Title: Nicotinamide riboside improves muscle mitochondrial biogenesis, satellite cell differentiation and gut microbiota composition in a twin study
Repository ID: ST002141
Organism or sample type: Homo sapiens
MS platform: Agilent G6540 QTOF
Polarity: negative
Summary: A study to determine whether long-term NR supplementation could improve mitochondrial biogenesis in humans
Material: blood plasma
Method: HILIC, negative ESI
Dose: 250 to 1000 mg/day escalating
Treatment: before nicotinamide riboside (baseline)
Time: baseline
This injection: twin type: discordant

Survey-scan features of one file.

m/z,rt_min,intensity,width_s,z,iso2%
362.992,11.84,1.3e3,13,-,-
354.995,11.85,1.4e3,4,-,-
316.990,11.87,1.7e3,5,-,-
350.993,11.87,1.6e3,25,-,-
324.996,11.87,1.6e3,4,-,-
380.995,11.87,1.3e3,27,-,-
308.998,11.88,1.9e3,61,-,-
342.989,11.88,1.4e3,15,-,-
436.997,11.88,1.4e3,36,-,-
430.995,11.88,1.4e3,31,-,-
372.996,11.88,1.4e3,17,-,-
566.999,11.88,1.3e3,69,-,-
356.997,11.89,1.7e3,10,-,-
306.997,11.89,1.4e3,24,-,-
322.996,11.90,1.4e3,45,-,-
292.989,11.91,1.4e3,39,-,-
452.999,11.91,1.3e3,9,-,-
594.998,11.91,1.3e3,43,-,-
418.994,11.92,1.5e3,39,-,-
296.997,11.92,1.5e3,19,-,-
486.998,11.92,1.3e3,42,-,-
568.998,11.92,1.3e3,18,-,-
376.990,11.93,1.8e3,49,-,-
394.989,11.93,1.4e3,17,-,-
368.989,11.95,1.4e3,19,-,-
570.995,11.95,1.3e3,20,-,-
262.994,11.96,1.3e3,35,-,-
666.996,11.97,1.3e3,10,-,-
300.993,12.00,1.4e3,33,-,-
665.002,12.00,1.3e3,7,-,-
474.992,12.01,1.3e3,10,-,-
408.996,12.03,1.8e3,7,-,-
386.993,12.03,1.3e3,29,-,-
560.999,12.07,1.3e3,31,-,-
484.997,12.08,1.5e3,22,-,-
672.993,12.08,1.3e3,20,-,-
452.993,12.09,1.4e3,15,-,-
464.997,12.11,1.5e3,17,-,-
476.991,12.12,1.4e3,15,-,-
552.998,12.12,1.4e3,62,-,-
466.998,12.14,1.7e3,11,-,-
356.994,12.16,1.6e3,26,-,-
340.998,12.16,1.3e3,23,-,-
518.994,12.16,1.3e3,7,-,-
344.988,12.18,1.7e3,33,-,-
765.007,12.18,1.3e3,21,-,-
418.991,12.19,1.5e3,7,-,-
294.988,12.21,1.4e3,17,-,-
384.992,12.21,1.4e3,8,-,-
288.994,12.21,1.3e3,6,-,-
388.994,12.22,1.5e3,47,-,-
296.995,12.23,1.4e3,15,-,-
549.001,12.23,1.3e3,18,-,-
436.993,12.23,1.3e3,6,-,-
524.999,12.24,1.4e3,17,-,-
560.998,12.24,1.4e3,6,-,-
368.992,12.25,1.3e3,10,-,-
372.996,12.26,1.5e3,24,-,-
414.996,12.26,1.4e3,27,-,-
564.997,12.26,1.3e3,27,-,-
468.994,12.28,1.5e3,13,-,-
554.999,12.29,1.5e3,34,-,-
562.997,12.29,1.3e3,32,-,-
294.983,12.34,1.7e3,6,-,-
508.998,12.34,1.3e3,6,-,-
244.990,12.35,1.4e3,8,-,-
416.999,12.36,1.4e3,7,-,-
442.994,12.36,1.4e3,4,-,-
474.997,12.36,1.4e3,9,-,-
467.000,12.36,1.3e3,8,-,-
504.998,12.38,1.6e3,8,-,-
565.003,12.38,1.5e3,6,-,-
388.993,12.40,1.3e3,6,-,-
438.997,12.42,1.3e3,18,-,-
398.995,12.42,1.3e3,6,-,-
484.995,12.43,1.3e3,13,-,-
598.999,12.44,1.4e3,43,-,-
452.991,12.44,1.3e3,6,-,-
